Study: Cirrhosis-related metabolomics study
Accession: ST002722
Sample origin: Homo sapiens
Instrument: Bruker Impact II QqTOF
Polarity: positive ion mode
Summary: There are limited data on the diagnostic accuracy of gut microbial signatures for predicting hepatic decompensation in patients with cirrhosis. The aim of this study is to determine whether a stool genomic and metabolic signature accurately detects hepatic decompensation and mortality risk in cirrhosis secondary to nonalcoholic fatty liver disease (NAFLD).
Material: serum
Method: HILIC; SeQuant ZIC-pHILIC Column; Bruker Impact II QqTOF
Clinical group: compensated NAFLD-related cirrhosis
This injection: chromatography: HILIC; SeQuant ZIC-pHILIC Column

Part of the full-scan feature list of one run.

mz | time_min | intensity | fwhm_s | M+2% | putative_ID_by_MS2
492.325 | 1.20 | 3.6e4 | 12 | 6 |
475.298 | 1.20 | 1.2e4 | 12 | 7 |
344.226 | 1.30 | 4.1e3 | 11 | - |
330.210 | 1.34 | 4.4e3 | 11 | - |
288.232 | 1.39 | 3.4e3 | 11 | - | C19H30NO+
271.205 | 1.39 | 2.9e3 | 14 | - |
438.298 | 1.49 | 1.3e4 | 15 | 6 |
436.283 | 1.49 | 7.8e3 | 15 | - |
434.266 | 1.49 | 3.3e3 | 14 | - | C21H41NO6P+
482.267 | 1.49 | 2.9e3 | 12 | - |
421.272 | 1.49 | 2.6e3 | 18 | - |
410.267 | 1.54 | 5.0e4 | 14 | 4 |
393.240 | 1.54 | 1.4e4 | 14 | - |
802.498 | 1.54 | 3.6e3 | 12 | - |
785.473 | 1.54 | 3.5e3 | 12 | - |
838.196 | 1.68 | 6.0e3 | 12 | 33 |
206.048 | 1.69 | 3.0e4 | 16 | 5 |
428.116 | 1.69 | 1.6e4 | 15 | 13 |
633.157 | 1.69 | 8.8e3 | 12 | 17 |
411.089 | 1.69 | 3.2e3 | 12 | 19 |
223.074 | 1.70 | 3.9e4 | 16 | 6 |
680.480 | 1.79 | 7.8e4 | 9 | 30 |
663.454 | 1.79 | 2.6e4 | 9 | - | C42H64O4P+
577.481 | 1.84 | 4.8e3 | 15 | - |
628.195 | 1.84 | 3.9e3 | 9 | - |
702.214 | 1.84 | 3.5e3 | 9 | - |
554.176 | 1.84 | 3.4e3 | 8 | - |
393.286 | 1.89 | 3.2e4 | 18 | - |
631.450 | 1.89 | 2.9e4 | 15 | - |
580.416 | 1.89 | 2.6e4 | 15 | - |
609.437 | 1.89 | 2.5e4 | 15 | - |
558.402 | 1.89 | 2.4e4 | 18 | - |
551.395 | 1.89 | 2.2e4 | 18 | - |
587.423 | 1.89 | 2.0e4 | 15 | - |
529.382 | 1.89 | 1.9e4 | 15 | - |
638.457 | 1.89 | 1.9e4 | 15 | - |
536.390 | 1.89 | 1.7e4 | 15 | - |
507.369 | 1.89 | 1.7e4 | 15 | - |
565.410 | 1.89 | 1.6e4 | 15 | - |
616.444 | 1.89 | 1.5e4 | 15 | - |
514.377 | 1.89 | 1.3e4 | 15 | - |
667.478 | 1.89 | 1.1e4 | 15 | - |
594.430 | 1.89 | 1.1e4 | 12 | - |
543.397 | 1.89 | 1.0e4 | 15 | - |
478.348 | 1.89 | 9.9e3 | 18 | - |
485.356 | 1.89 | 9.9e3 | 15 | - |
376.260 | 1.89 | 9.9e3 | 18 | - |
317.269 | 1.89 | 8.6e3 | 21 | - |
492.363 | 1.89 | 8.0e3 | 12 | - |
645.463 | 1.89 | 8.0e3 | 15 | - |
612.519 | 1.89 | 7.5e3 | 18 | - |
456.335 | 1.89 | 7.0e3 | 15 | - |
521.383 | 1.89 | 6.8e3 | 12 | - |
463.342 | 1.89 | 6.7e3 | 15 | - |
614.533 | 1.89 | 6.7e3 | 18 | - |
595.493 | 1.89 | 5.4e3 | 24 | - |
572.920 | 1.89 | 4.6e3 | 12 | - |
597.508 | 1.89 | 4.4e3 | 15 | - |
113.060 | 1.89 | 4.0e3 | 29 | - |
630.450 | 1.89 | 3.5e3 | 12 | - |
652.465 | 1.89 | 3.2e3 | 12 | - |
602.429 | 1.94 | 3.1e4 | 18 | - |
646.456 | 1.94 | 2.7e4 | 18 | - |
675.476 | 1.94 | 2.7e4 | 15 | - |
653.463 | 1.94 | 2.6e4 | 18 | - |
624.442 | 1.94 | 2.5e4 | 18 | - |
697.488 | 1.94 | 2.3e4 | 18 | - |
704.497 | 1.94 | 2.3e4 | 21 | - |
660.470 | 1.94 | 2.3e4 | 21 | - |
573.408 | 1.94 | 2.3e4 | 18 | - |
690.483 | 1.94 | 2.3e4 | 15 | - |
617.434 | 1.94 | 2.2e4 | 18 | - |
668.468 | 1.94 | 2.2e4 | 18 | - |
748.524 | 1.94 | 2.1e4 | 21 | - |
595.421 | 1.94 | 2.1e4 | 15 | - |
726.510 | 1.94 | 2.1e4 | 15 | - |
741.517 | 1.94 | 1.8e4 | 18 | - |
588.416 | 1.94 | 1.7e4 | 18 | - |
682.985 | 1.94 | 1.7e4 | 18 | - |
733.516 | 1.94 | 1.6e4 | 18 | - |
544.388 | 1.94 | 1.6e4 | 18 | - |
566.402 | 1.94 | 1.5e4 | 18 | - |
755.530 | 1.94 | 1.4e4 | 18 | - |
610.430 | 1.94 | 1.4e4 | 18 | - |
522.374 | 1.94 | 1.4e4 | 18 | - |
500.361 | 1.94 | 1.4e4 | 18 | - |
711.503 | 1.94 | 1.4e4 | 18 | - |
689.490 | 1.94 | 1.3e4 | 18 | - |
777.542 | 1.94 | 1.3e4 | 21 | - |
762.539 | 1.94 | 1.2e4 | 24 | - |
639.949 | 1.94 | 1.2e4 | 18 | - |
806.565 | 1.94 | 1.1e4 | 21 | - |
581.411 | 1.94 | 1.1e4 | 21 | - |
850.596 | 1.94 | 9.9e3 | 21 | - |
515.367 | 1.94 | 9.6e3 | 21 | - |
740.523 | 1.94 | 9.1e3 | 15 | - |
537.380 | 1.94 | 9.0e3 | 15 | - |
784.548 | 1.94 | 8.4e3 | 18 | - |
493.354 | 1.94 | 8.2e3 | 18 | - |
894.623 | 1.94 | 7.9e3 | 24 | - |
508.359 | 1.94 | 6.6e3 | 18 | - |
471.340 | 1.94 | 6.5e3 | 15 | - |
281.247 | 1.94 | 6.4e3 | 27 | - |
552.390 | 1.94 | 6.4e3 | 24 | - |
908.641 | 1.94 | 6.2e3 | 12 | - |
696.497 | 1.94 | 5.8e3 | 15 | - |
791.554 | 1.94 | 5.4e3 | 29 | - |
719.009 | 1.94 | 5.0e3 | 24 | - |
449.327 | 1.94 | 4.6e3 | 15 | - |
769.539 | 1.94 | 4.3e3 | 35 | - |
813.567 | 1.94 | 4.1e3 | 35 | - |
747.526 | 1.94 | 3.8e3 | 29 | - |
469.389 | 1.94 | 3.7e3 | 35 | - |
725.511 | 1.94 | 3.1e3 | 12 | - |
573.072 | 1.94 | 3.0e3 | 15 | - |
534.377 | 1.94 | 2.6e3 | 18 | - |
719.502 | 1.99 | 1.9e4 | 21 | - |
661.462 | 1.99 | 1.8e4 | 24 | - |
792.552 | 1.99 | 1.7e4 | 18 | - |
712.497 | 1.99 | 1.6e4 | 18 | - |
683.477 | 1.99 | 1.5e4 | 15 | 22 |
705.490 | 1.99 | 1.4e4 | 27 | - |
763.529 | 1.99 | 1.4e4 | 24 | - |
770.535 | 1.99 | 1.4e4 | 18 | - |
836.579 | 1.99 | 1.1e4 | 24 | 37 |
785.543 | 1.99 | 1.1e4 | 21 | - |
821.570 | 1.99 | 9.4e3 | 24 | - |
814.562 | 1.99 | 9.3e3 | 21 | - |
799.555 | 1.99 | 9.1e3 | 21 | - |
880.609 | 1.99 | 7.2e3 | 24 | - |
486.353 | 1.99 | 6.9e3 | 15 | - |
843.584 | 1.99 | 6.8e3 | 15 | - |
828.575 | 1.99 | 6.5e3 | 21 | - |
865.598 | 1.99 | 6.3e3 | 20 | - |
603.924 | 1.99 | 5.6e3 | 18 | - |
872.603 | 1.99 | 5.5e3 | 18 | - |
501.352 | 1.99 | 5.3e3 | 27 | - |
835.583 | 1.99 | 5.2e3 | 32 | - |
837.076 | 1.99 | 5.0e3 | 18 | - |
851.090 | 1.99 | 4.8e3 | 18 | - |
879.611 | 1.99 | 4.7e3 | 26 | - |
924.634 | 1.99 | 4.7e3 | 24 | - |
910.626 | 1.99 | 4.6e3 | 14 | - |
996.694 | 1.99 | 4.4e3 | 21 | - |
647.951 | 1.99 | 4.4e3 | 21 | - |
669.964 | 1.99 | 4.2e3 | 21 | - |
982.680 | 1.99 | 4.1e3 | 21 | - |
887.608 | 1.99 | 4.1e3 | 14 | - |
857.595 | 1.99 | 4.0e3 | 21 | - |
464.333 | 1.99 | 3.9e3 | 18 | - |
626.436 | 1.99 | 3.8e3 | 12 | - |
521.420 | 1.99 | 3.7e3 | 44 | - |
641.444 | 1.99 | 3.6e3 | 17 | - |
583.075 | 1.99 | 3.6e3 | 18 | - |
602.756 | 1.99 | 3.5e3 | 12 | - |
968.663 | 1.99 | 3.3e3 | 12 | - |
299.258 | 1.99 | 3.3e3 | 27 | - |
338.342 | 1.99 | 3.2e3 | 15 | - |
587.747 | 1.99 | 3.2e3 | 15 | - |
597.752 | 1.99 | 3.2e3 | 24 | - |
631.776 | 1.99 | 3.1e3 | 15 | - |
895.115 | 1.99 | 3.1e3 | 12 | - |
564.065 | 1.99 | 3.0e3 | 12 | - |
607.094 | 1.99 | 3.0e3 | 12 | - |
568.735 | 1.99 | 3.0e3 | 12 | - |
621.770 | 1.99 | 2.9e3 | 12 | - |
901.622 | 1.99 | 2.8e3 | 15 | - |
617.101 | 1.99 | 2.8e3 | 15 | - |
549.055 | 1.99 | 2.7e3 | 15 | - |
592.418 | 1.99 | 2.5e3 | 24 | - |
842.589 | 1.99 | 2.4e3 | 38 | - |
706.490 | 2.04 | 1.1e4 | 21 | - |
750.519 | 2.04 | 8.1e3 | 20 | - |
428.318 | 2.04 | 5.8e3 | 20 | - |
858.587 | 2.04 | 5.7e3 | 18 | - |
545.382 | 2.04 | 5.7e3 | 18 | - |
523.368 | 2.04 | 5.1e3 | 29 | - |
909.627 | 2.04 | 4.9e3 | 17 | - |
612.428 | 2.04 | 4.9e3 | 18 | - |
479.338 | 2.04 | 4.8e3 | 17 | - |
772.534 | 2.04 | 4.0e3 | 32 | - |
384.296 | 2.04 | 4.0e3 | 17 | - |
596.916 | 2.04 | 3.9e3 | 21 | - |
923.638 | 2.04 | 3.9e3 | 15 | - |
656.454 | 2.04 | 3.8e3 | 23 | - |
627.103 | 2.04 | 3.7e3 | 18 | - |
655.450 | 2.04 | 3.7e3 | 23 | - |
636.444 | 2.04 | 3.5e3 | 23 | - |
607.759 | 2.04 | 3.5e3 | 17 | - |
646.784 | 2.04 | 3.3e3 | 21 | - |
881.104 | 2.04 | 3.3e3 | 14 | - |
809.562 | 2.04 | 3.2e3 | 32 | - |
578.404 | 2.04 | 3.2e3 | 21 | - |
559.060 | 2.04 | 3.2e3 | 12 | - |
538.372 | 2.04 | 3.2e3 | 26 | - |
954.653 | 2.04 | 3.1e3 | 12 | - |
651.121 | 2.04 | 3.0e3 | 18 | - |
916.627 | 2.04 | 3.0e3 | 15 | - |
917.628 | 2.04 | 3.0e3 | 14 | - |
689.814 | 2.04 | 2.9e3 | 15 | - |
